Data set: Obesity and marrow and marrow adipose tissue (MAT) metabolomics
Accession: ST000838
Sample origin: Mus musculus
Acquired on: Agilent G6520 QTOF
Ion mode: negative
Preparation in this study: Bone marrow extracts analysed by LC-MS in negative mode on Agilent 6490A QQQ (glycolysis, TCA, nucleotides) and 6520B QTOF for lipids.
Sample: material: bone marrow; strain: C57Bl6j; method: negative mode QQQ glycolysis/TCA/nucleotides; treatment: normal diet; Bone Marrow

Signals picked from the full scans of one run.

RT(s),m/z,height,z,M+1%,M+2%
97,840.560,4.1e3,-,-,-
97,842.567,3.5e3,1,48,-
97,697.484,1.9e3,-,-,-
97,698.492,1.6e3,-,-,-
97,828.591,1.5e3,-,-,-
97,756.554,1.3e3,-,-,-
98,778.563,3.3e3,1,51,94
98,802.585,2.8e3,1,51,95
98,820.567,2.7e3,1,49,-
98,844.583,1.8e3,1,52,44
98,782.571,1.3e3,1,34,37
98,806.579,1.2e3,-,-,-
98,814.552,1.2e3,-,-,-
98,719.466,1.0e3,-,-,-
99,531.309,4.0e3,-,-,-
99,766.531,2.7e3,1,48,-
99,555.339,2.4e3,-,-,-
99,602.326,2.0e3,-,-,-
99,560.334,2.0e3,1,44,-
99,752.537,1.6e3,-,-,-
99,740.521,1.5e3,-,-,-
99,769.537,1.5e3,1,58,-
99,734.538,1.1e3,-,-,-
99,583.364,1.1e3,-,-,-
99,345.092,1.0e3,-,-,-
100,580.351,2.8e3,1,37,-
100,249.037,2.5e3,-,-,-
100,578.333,2.5e3,-,-,-
100,559.333,1.9e3,-,-,-
100,544.342,1.6e3,-,-,-
100,584.355,1.5e3,-,-,-
100,435.257,1.4e3,-,-,-
100,517.298,1.3e3,-,-,-
101,502.262,1.3e3,-,-,-
102,208.936,2.4e3,-,-,-
102,286.914,1.5e3,-,-,-
102,518.314,1.3e3,-,-,-
102,325.019,1.2e3,-,-,-
103,461.271,2.4e3,1,30,55
103,232.926,2.4e3,-,-,-
103,515.284,1.3e3,-,-,-
103,470.257,1.1e3,-,-,-
104,489.279,1.9e3,-,-,-
104,503.275,1.6e3,-,-,-
104,488.285,1.5e3,-,-,-
104,210.933,1.3e3,-,-,-
106,740.534,1.7e3,-,-,-
106,467.203,1.2e3,-,-,-
107,516.325,3.6e3,-,-,-
107,409.238,2.6e3,-,-,-
107,542.344,2.6e3,-,-,-
107,579.336,1.5e3,-,-,-
107,533.307,1.4e3,1,33,-
107,513.278,1.2e3,-,-,-
107,481.227,1.1e3,-,-,-
108,328.221,2.9e3,-,-,-
108,560.332,2.0e3,-,-,-
108,566.381,1.5e3,-,-,-
108,518.321,1.5e3,-,-,-
109,330.216,2.1e3,-,-,-
112,116.072,1.2e3,-,-,-
113,503.282,1.5e3,-,-,-
113,470.263,1.1e3,-,-,-
114,487.290,3.6e3,-,-,-
114,581.358,2.4e3,-,-,-
114,489.284,2.1e3,-,-,-
114,473.265,1.6e3,-,-,-
114,475.274,1.4e3,-,-,-
115,767.250,1.5e3,-,-,-
115,425.202,1.2e3,-,-,-
115,462.282,1.1e3,-,-,-
116,695.317,3.4e3,1,43,-
116,671.281,2.0e3,-,-,-
116,390.274,1.7e3,-,-,-
116,847.616,1.3e3,-,-,-
116,601.327,1.0e3,-,-,-
117,392.268,1.5e3,-,-,-
117,831.602,1.4e3,-,-,-
117,119.037,1.3e3,-,-,-
117,111.045,1.2e3,-,-,-
117,447.246,1.2e3,-,-,-
119,461.285,3.3e3,-,-,-
119,542.350,2.8e3,-,-,-
119,329.248,2.7e3,-,-,-
119,904.277,2.1e3,-,-,-
119,745.538,1.8e3,-,-,-
119,511.260,1.5e3,-,-,-
119,485.256,1.3e3,-,-,-
119,501.276,1.3e3,-,-,-
119,381.173,1.2e3,-,-,-
120,724.545,5.5e3,-,-,-
120,725.524,5.3e3,-,-,-
120,671.477,5.3e3,1,49,-
120,651.487,5.1e3,-,-,-
120,393.270,4.9e3,1,33,34
120,552.504,4.8e3,1,35,-
120,687.546,4.6e3,1,61,-
120,534.493,4.4e3,1,44,-
120,744.570,4.4e3,-,-,-
120,677.511,4.2e3,-,-,-
